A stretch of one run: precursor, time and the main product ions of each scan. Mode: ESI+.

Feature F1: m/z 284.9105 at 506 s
Main peaks (>20%): [95.0869 / 115.0735 / 261.9138 / 207.1083 / 217.0841 / 229.1535 / 251.9156 / 233.1156 / 279.9171 / 128.0058 / 228.9008 / 123.0835 / 218.9333]
Other peaks (<20%): [182.0321]

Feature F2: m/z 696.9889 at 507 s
Main peaks (>20%): [693.4747 / 694.4603 / 217.1983 / 233.1868 / 125.0631 / 414.3974 / 695.4276 / 291.1867 / 76.0749 / 199.1754 / 321.2755 / 502.3843 / 681.4536 / 147.1178 / 199.1165 / 267.0639 / 350.2604 / 360.2228]

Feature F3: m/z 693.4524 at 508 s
Main peaks (>20%): [693.4600 / 437.2129 / 691.4451]
Other peaks (<20%): [465.3496 / 384.3302 / 334.8128 / 101.0613 / 269.2484 / 435.3054 / 690.4769 / 93.0701 / 124.0847 / 143.0712 / 485.3768 / 195.1505 / 211.1532 / 484.3700 / 133.0844]

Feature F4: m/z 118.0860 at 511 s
Main peaks (>20%): [118.0865 / 102.0549]
Other peaks (<20%): [114.9541 / 113.7466 / 98.2079]

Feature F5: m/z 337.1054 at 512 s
Main peaks (>20%): [337.1055 / 257.2729 / 107.0735 / 111.1160 / 241.7780 / 78.0433 / 161.0967 / 333.3011 / 242.8518]
Other peaks (<20%): [319.2797 / 256.2567 / 225.1597]

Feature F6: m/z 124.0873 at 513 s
Main peaks (>20%): [124.0878]
Other peaks (<20%): [106.0618]

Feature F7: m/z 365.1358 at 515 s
Main peaks (>20%): [365.1378 / 90.9781 / 184.8862 / 163.0150 / 107.9682 / 151.0976 / 347.3201 / 242.8426 / 175.9552 / 223.0973 / 235.0988 / 249.2252 / 331.3479 / 158.9655 / 243.0936 / 80.9465 / 349.3384 / 320.8802]

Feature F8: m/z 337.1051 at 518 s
Main peaks (>20%): [337.1049 / 149.1404 / 294.7353 / 216.9288 / 303.3014 / 208.9115]
Other peaks (<20%): [200.8621 / 243.8502 / 243.9402 / 319.2795 / 221.1536 / 196.0900 / 321.3074 / 291.1933 / 230.2621 / 262.7701]

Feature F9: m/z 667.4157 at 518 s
Main peaks (>20%): [301.1484 / 664.5793 / 285.1126 / 270.8879 / 426.2280 / 261.1389 / 228.2094 / 452.7295 / 367.2782 / 245.0686 / 310.1985 / 241.2125 / 343.2271 / 635.4089 / 297.2765 / 603.6799 / 353.1980 / 600.4271]

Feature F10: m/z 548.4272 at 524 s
Main peaks (>20%): [115.1128 / 231.1953 / 184.8901 / 542.8964 / 161.1396 / 174.1582 / 156.1372 / 413.3581 / 269.7213 / 301.2141 / 101.0964 / 214.1563 / 209.1589 / 243.1803 / 546.4841 / 272.1886 / 537.0253 / 173.1552]

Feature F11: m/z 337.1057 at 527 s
Main peaks (>20%): [337.1054 / 296.2937 / 322.0170 / 100.0764 / 190.9026 / 184.8970 / 274.9075 / 189.1132 / 281.9061 / 200.8678 / 224.8853 / 321.3217 / 319.2867]
Other peaks (<20%): [293.1608]

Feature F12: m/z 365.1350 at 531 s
Main peaks (>20%): [226.9587 / 80.9483 / 321.8745 / 158.9668 / 90.9743 / 184.8907 / 318.8749 / 231.9667 / 285.3142 / 296.0168 / 285.2807 / 363.1819]
Other peaks (<20%): [148.0548 / 234.7514]

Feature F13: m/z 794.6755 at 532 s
Main peaks (>20%): [283.2705 / 255.2310 / 269.2499 / 247.9591 / 791.9260 / 117.0932 / 127.1101 / 135.0986 / 175.1293 / 791.6743 / 521.8629 / 794.6652 / 142.1288 / 227.1988 / 658.7457 / 107.9682 / 206.1026 / 495.2543]

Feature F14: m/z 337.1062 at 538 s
Main peaks (>20%): [337.1039 / 88.9961 / 288.8574 / 300.8208 / 95.0849 / 208.9058 / 123.0790]
Other peaks (<20%): [135.0014]

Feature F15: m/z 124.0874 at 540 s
Main peaks (>20%): [124.0870]
Other peaks (<20%): [108.0570]

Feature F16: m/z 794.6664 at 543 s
Main peaks (>20%): [283.2609 / 309.2798 / 255.2301 / 440.4550 / 791.6797 / 255.2522 / 309.3136 / 226.9621 / 698.7966 / 792.4965 / 129.9724 / 269.2507 / 791.5622 / 313.1925 / 346.7845 / 629.6151 / 788.8073 / 284.7606]

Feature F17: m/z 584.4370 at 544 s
Main peaks (>20%): [567.4481 / 124.0802 / 177.1094 / 184.8944 / 227.1658 / 80.9447 / 439.3210 / 89.0600 / 337.2542 / 109.0699 / 313.8542 / 459.3280 / 483.3816 / 584.4348 / 283.1794 / 411.3479 / 307.2299 / 125.0320]

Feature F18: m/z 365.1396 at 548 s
Main peaks (>20%): [365.1360 / 349.2533 / 295.1114 / 184.8883 / 158.9640 / 289.1992 / 308.1472 / 314.8872 / 295.0875 / 151.0940 / 170.0308 / 349.2273 / 271.1765 / 178.8733 / 320.8663]
Other peaks (<20%): [252.8792 / 160.9758 / 363.2025]

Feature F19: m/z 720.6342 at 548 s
Main peaks (>20%): [720.6297 / 255.2318 / 283.2652 / 233.1705 / 108.0860 / 352.8065 / 297.2736 / 83.0835 / 116.0823 / 440.2927 / 239.1550 / 280.2368 / 269.2505 / 527.3725 / 389.1819 / 703.6138 / 284.7172 / 295.2651]

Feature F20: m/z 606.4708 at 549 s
Main peaks (>20%): [173.1540 / 115.1110 / 174.1562 / 269.2515 / 255.2336 / 604.4672 / 269.7267 / 185.1350 / 443.8492 / 184.8899 / 272.1963 / 141.0784 / 598.4511 / 212.1828 / 232.1848 / 227.2095 / 270.2277 / 214.1550]

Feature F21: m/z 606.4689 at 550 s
Main peaks (>20%): [115.1114 / 185.1296 / 255.2320 / 173.1539 / 365.2876 / 597.9453 / 606.4667 / 174.1573 / 270.2244 / 175.1349 / 235.1567 / 269.7254 / 603.4948 / 310.2302 / 241.1999 / 185.1593 / 308.2498]
Other peaks (<20%): [214.1571]

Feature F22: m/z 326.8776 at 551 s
Main peaks (>20%): [90.9766 / 158.9635 / 243.8938 / 134.9992 / 121.1000 / 201.8693 / 176.9745 / 311.2920 / 184.8862 / 261.8917 / 263.8671 / 238.8781 / 185.8823 / 325.2607 / 263.8965 / 302.8344 / 200.0067 / 152.1562]

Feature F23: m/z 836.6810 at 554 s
Main peaks (>20%): [836.6794 / 281.2517 / 830.0159 / 621.4312 / 317.2086 / 151.1207 / 834.6212 / 95.0908 / 121.1022 / 362.9368 / 599.1707 / 226.8661 / 101.0632 / 570.5584 / 329.2163 / 394.2962 / 607.3930 / 833.9243]

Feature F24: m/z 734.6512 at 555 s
Main peaks (>20%): [283.2632 / 284.2675 / 115.0763 / 410.5015 / 731.5530 / 311.2977 / 391.8173 / 393.3298 / 297.2835 / 507.3333 / 451.3393]
Other peaks (<20%): [437.2316 / 462.2411 / 270.2537 / 441.2729 / 311.9236 / 215.1407 / 606.5997]

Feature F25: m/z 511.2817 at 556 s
Main peaks (>20%): [142.9397 / 133.0866 / 160.9515]
Other peaks (<20%): [427.3495 / 144.9377 / 381.3544 / 491.4612 / 158.9635 / 250.2399 / 263.2378 / 483.7224 / 168.9230 / 447.7610 / 370.3441 / 490.4613 / 509.3727 / 90.9800 / 141.1799]

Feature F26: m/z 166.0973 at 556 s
Main peaks (>20%): [166.0996 / 124.0863 / 149.1089 / 149.0677 / 125.0687]

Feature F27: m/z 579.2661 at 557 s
Main peaks (>20%): [164.9217 / 576.4950 / 579.2717 / 226.9530 / 142.9404]
Other peaks (<20%): [408.8318 / 563.5574 / 158.9642 / 160.9580 / 166.9163 / 564.5678 / 342.7708 / 210.9248 / 252.2660 / 173.1528 / 577.5060 / 577.4443 / 320.1862]

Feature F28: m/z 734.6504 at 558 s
Main peaks (>20%): [283.2625 / 101.0972 / 732.5799 / 164.9191 / 734.6415 / 284.2654 / 294.9437 / 297.2857 / 350.7405 / 387.2426 / 87.0416 / 227.9694 / 269.2481 / 395.7898 / 596.4733 / 322.1955 / 467.3498 / 378.2705]

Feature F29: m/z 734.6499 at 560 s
Main peaks (>20%): [283.2624 / 734.6513 / 164.9219 / 284.2662 / 350.1786 / 103.0353 / 406.7884 / 175.1465 / 269.2565 / 320.2430 / 387.7905 / 450.3769 / 112.1115 / 226.9560 / 221.2365 / 250.1958 / 370.3134 / 117.0898]

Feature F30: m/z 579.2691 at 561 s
Main peaks (>20%): [164.9211 / 280.2631 / 210.9232 / 146.1092 / 577.5076]
Other peaks (<20%): [117.0932 / 142.9404 / 299.2852 / 140.0696 / 144.9414 / 252.8378 / 475.3470 / 242.9386 / 404.7462 / 166.9163 / 166.9368 / 213.1161 / 308.8696]

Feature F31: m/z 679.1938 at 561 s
Main peaks (>20%): [142.9379 / 297.2801 / 511.2863 / 495.2651 / 269.0916 / 675.4214 / 255.2302 / 511.2797 / 101.0632 / 308.9535 / 136.1194 / 206.8995 / 373.3647 / 267.0996 / 242.8487 / 262.8928 / 282.2566 / 638.1633]

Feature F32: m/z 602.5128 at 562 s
Main peaks (>20%): [602.5142]
Other peaks (<20%): [411.3498 / 289.2462 / 88.9774 / 318.2043 / 111.0804 / 228.1825 / 412.3822 / 206.8795 / 536.9053 / 216.9171 / 398.2455 / 600.2904 / 600.3342 / 226.9530 / 267.2360 / 425.2848 / 370.9065]

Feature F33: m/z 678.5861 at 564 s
Main peaks (>20%): [255.2313 / 678.5882 / 227.2048 / 283.2642 / 142.9355 / 256.2348 / 675.8555 / 264.1901 / 268.8699 / 162.1354 / 190.9027 / 340.1957 / 676.7550 / 202.0388 / 234.9311 / 310.8607 / 508.8703 / 217.2042]

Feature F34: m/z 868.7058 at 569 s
Main peaks (>20%): [868.6957 / 269.2453 / 255.2287 / 101.0612 / 227.2042 / 291.2239 / 549.3442 / 283.2660 / 279.1493 / 164.9342 / 361.2912 / 430.7711 / 166.1261 / 151.1084 / 163.9172 / 270.7245 / 540.3239 / 226.9619]

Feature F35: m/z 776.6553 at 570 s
Main peaks (>20%): [776.6595 / 310.2764 / 115.0743 / 305.1669 / 309.2826 / 200.9556 / 774.6229 / 395.3627 / 175.1491 / 101.1012 / 296.2654 / 306.8941 / 543.6282 / 300.0869 / 226.9531 / 548.4360 / 563.8734 / 350.7702]

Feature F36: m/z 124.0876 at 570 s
Main peaks (>20%): [124.0867]
Other peaks (<20%): [123.9650 / 124.0358 / 123.0920]

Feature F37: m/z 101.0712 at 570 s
Main peaks (>20%): [101.0713]
Other peaks (<20%): [100.0744]

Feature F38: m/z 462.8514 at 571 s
Main peaks (>20%): [226.9518 / 158.9630 / 190.8998 / 449.3564 / 222.9131 / 158.9967 / 256.9668 / 427.3616]
Other peaks (<20%): [90.9724 / 239.0255 / 454.3426 / 216.9230 / 227.9513 / 403.1080 / 354.2562 / 414.7899 / 442.8109 / 416.7923]

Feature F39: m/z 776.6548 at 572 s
Main peaks (>20%): [776.6628 / 309.2795 / 379.9655 / 113.1367 / 503.7081 / 476.3353 / 471.3546 / 641.9398 / 693.8753 / 237.2309 / 338.1050 / 269.2512 / 663.5291 / 335.8170 / 561.3976 / 736.9656 / 296.2628 / 241.2341]

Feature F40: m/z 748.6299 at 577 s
Main peaks (>20%): [748.6235 / 281.2466 / 309.2787 / 282.2469 / 283.2608 / 519.4813 / 89.0581 / 108.0839 / 745.0618 / 117.0902 / 284.1436 / 87.0435 / 158.9693 / 307.2090 / 311.2886 / 554.3647 / 291.1936 / 110.1000]

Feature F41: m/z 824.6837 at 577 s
Main peaks (>20%): [255.2314 / 269.2484 / 270.2473 / 227.1998 / 822.6998 / 241.2190 / 255.2664 / 282.2675 / 821.5391 / 297.2425 / 824.6928 / 452.3282 / 551.9149 / 821.7001 / 294.9848 / 524.4818 / 118.0956 / 135.0985]

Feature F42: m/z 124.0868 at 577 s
Main peaks (>20%): [124.0862]
Other peaks (<20%): [107.0573]

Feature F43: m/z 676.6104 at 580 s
Main peaks (>20%): [283.2610 / 269.2495 / 98.9858 / 676.6021 / 256.2445 / 201.1698 / 199.1689 / 363.7863 / 177.1097 / 217.1372 / 337.1562 / 352.7955 / 162.9036 / 325.3079 / 283.8861 / 297.2793 / 469.3812 / 458.3779]

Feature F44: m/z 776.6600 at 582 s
Main peaks (>20%): [309.2782 / 281.2473 / 776.6602 / 774.6718 / 774.5570 / 294.9576 / 190.0248 / 269.7117 / 383.3097 / 108.0860 / 485.7271 / 721.7947 / 772.7325 / 538.7637 / 412.8209 / 101.0993 / 113.1348 / 158.9944]

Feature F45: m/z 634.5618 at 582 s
Main peaks (>20%): [255.2334 / 634.5610 / 227.1956 / 140.0673 / 201.0596 / 226.9461 / 601.4823 / 283.2832 / 173.1241 / 518.9650 / 308.2273 / 153.0502 / 192.1352 / 381.0441 / 176.1399 / 563.4774 / 631.5571 / 117.0911]

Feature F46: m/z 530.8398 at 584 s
Main peaks (>20%): [226.9505 / 158.9674 / 227.9604 / 143.9523 / 142.9427]
Other peaks (<20%): [90.9772 / 190.9301 / 378.3556 / 488.3680 / 216.9168 / 89.0581 / 132.9857 / 184.8915 / 211.1762 / 226.9980 / 242.8425 / 465.2164 / 106.9563]

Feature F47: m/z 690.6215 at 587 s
Main peaks (>20%): [283.2639 / 269.2486 / 690.6265 / 218.9218 / 173.1529 / 352.8973 / 311.2924 / 586.7556 / 300.0530 / 476.3581 / 685.0224 / 371.0986 / 154.9894 / 430.9246 / 309.2836 / 117.0955 / 184.8906 / 216.9210]

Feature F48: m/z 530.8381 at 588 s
Main peaks (>20%): [226.9508 / 158.9641 / 102.1273 / 90.9790 / 465.8257 / 271.9101 / 294.9337 / 394.0085 / 184.8863 / 394.8889 / 452.7724 / 284.2677 / 325.8097 / 161.0413 / 511.2680 / 225.7777 / 227.9575 / 328.8920]

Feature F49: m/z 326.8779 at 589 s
Main peaks (>20%): [158.9638 / 90.9766 / 195.8955 / 240.8827 / 257.8857 / 232.8610 / 162.9060 / 292.6917 / 162.9263 / 245.8819 / 252.9108]
Other peaks (<20%): [120.9908 / 325.2109 / 190.9028 / 261.8948 / 91.0882 / 325.1141 / 80.0174]

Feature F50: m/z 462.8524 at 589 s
Main peaks (>20%): [226.9526 / 90.9758 / 111.0407 / 295.9521 / 265.1833 / 200.9498 / 294.9425 / 394.7587 / 225.1062 / 247.1616 / 282.8953 / 229.0635 / 158.9667 / 326.8728]
Other peaks (<20%): [250.8569 / 344.8980 / 350.8116 / 447.3981]

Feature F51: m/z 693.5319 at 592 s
Main peaks (>20%): [693.5302 / 691.4570 / 173.1549 / 270.2522 / 233.1797 / 115.1123 / 690.6063 / 283.2665 / 116.1179 / 420.8777 / 117.0886 / 161.1197 / 257.2350 / 282.8954 / 488.8740 / 244.1830 / 214.1567 / 298.7425]

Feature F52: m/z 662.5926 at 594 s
Main peaks (>20%): [283.2650 / 662.5916 / 660.5735 / 320.8625 / 255.2303 / 277.1671 / 284.3249 / 158.9592 / 173.1556 / 284.2762 / 286.8411 / 481.1425 / 281.2459 / 109.1053 / 226.9457 / 246.9336 / 620.2582 / 252.8797]

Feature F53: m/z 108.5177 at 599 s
Main peaks (>20%): [98.0118 / 90.9468 / 87.0017 / 96.0100 / 95.0326]
Other peaks (<20%): [97.0089 / 86.0061 / 75.0157 / 99.0172 / 91.0255 / 100.0128 / 83.0272 / 89.9589 / 98.8808]

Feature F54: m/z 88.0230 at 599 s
Main peaks (>20%): [88.0224 / 86.0024 / 79.0179]

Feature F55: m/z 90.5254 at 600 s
Main peaks (>20%): [88.0231 / 79.0170 / 87.0025]
Other peaks (<20%): [87.8968 / 89.0242 / 88.0441]

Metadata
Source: Homo sapiens
Mass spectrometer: maXis
Sample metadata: method: C18 positive ESI, maXis Q-TOF; material: skin swab, Foot; treatment: personal products resumed; time: week 9; clinical group: healthy
Title: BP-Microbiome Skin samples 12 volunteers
